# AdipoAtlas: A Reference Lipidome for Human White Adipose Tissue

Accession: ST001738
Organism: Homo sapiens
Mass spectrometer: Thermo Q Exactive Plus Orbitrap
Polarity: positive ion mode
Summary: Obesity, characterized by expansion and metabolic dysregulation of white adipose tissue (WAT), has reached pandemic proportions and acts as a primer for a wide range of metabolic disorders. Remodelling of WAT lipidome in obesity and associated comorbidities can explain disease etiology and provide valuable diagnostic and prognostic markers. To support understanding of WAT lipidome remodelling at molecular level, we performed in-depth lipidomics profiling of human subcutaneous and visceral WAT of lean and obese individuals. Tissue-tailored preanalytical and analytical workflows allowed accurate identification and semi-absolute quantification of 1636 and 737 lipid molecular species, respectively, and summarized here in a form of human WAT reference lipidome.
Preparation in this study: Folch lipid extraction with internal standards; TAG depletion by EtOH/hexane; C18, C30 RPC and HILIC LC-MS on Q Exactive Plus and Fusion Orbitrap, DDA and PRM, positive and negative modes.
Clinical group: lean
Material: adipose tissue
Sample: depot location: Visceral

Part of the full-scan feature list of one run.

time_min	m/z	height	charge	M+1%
18.39	612.556	2.2e6	-	-
18.39	184.073	1.7e6	-	-
18.39	776.558	1.4e6	1	60
18.39	639.495	1.3e6	1	49
18.39	579.438	1.1e6	1	29
18.39	1129.955	8.5e5	1	73
18.39	735.628	5.8e5	-	-
18.41	159.030	9.4e5	-	-
18.42	313.273	5.8e6	1	23
18.42	634.540	2.4e6	1	40
18.42	177.055	2.2e6	-	-
18.42	524.540	1.9e6	1	39
18.42	657.467	5.9e5	-	-
18.42	586.540	5.8e5	-	-
18.42	798.627	5.6e5	-	-
18.43	567.498	3.0e6	-	-
18.43	661.559	2.5e6	-	-
18.43	1155.970	1.7e6	1	61
18.43	541.482	1.2e6	1	43
18.43	613.560	9.7e5	-	-
18.43	340.292	9.5e5	-	-
18.43	576.571	6.0e5	-	-
18.44	1181.986	9.1e5	1	70
18.44	214.081	5.6e5	-	-
18.46	660.555	5.4e6	-	-
18.46	796.621	3.2e6	-	-
18.46	686.571	1.2e6	-	-
18.46	568.501	1.1e6	1	21
18.46	662.561	7.3e5	-	-
18.47	141.000	4.8e6	-	-
18.47	118.065	2.1e6	-	-
18.48	214.085	1.6e6	-	-
18.49	311.258	5.5e6	1	23
18.49	665.511	2.8e6	1	48
18.49	149.023	2.2e6	-	-
18.49	772.611	1.8e6	1	21
18.49	958.688	7.4e5	1	72
18.49	687.575	5.6e5	-	-
18.50	766.571	5.5e6	1	53
18.50	550.555	5.3e6	1	43
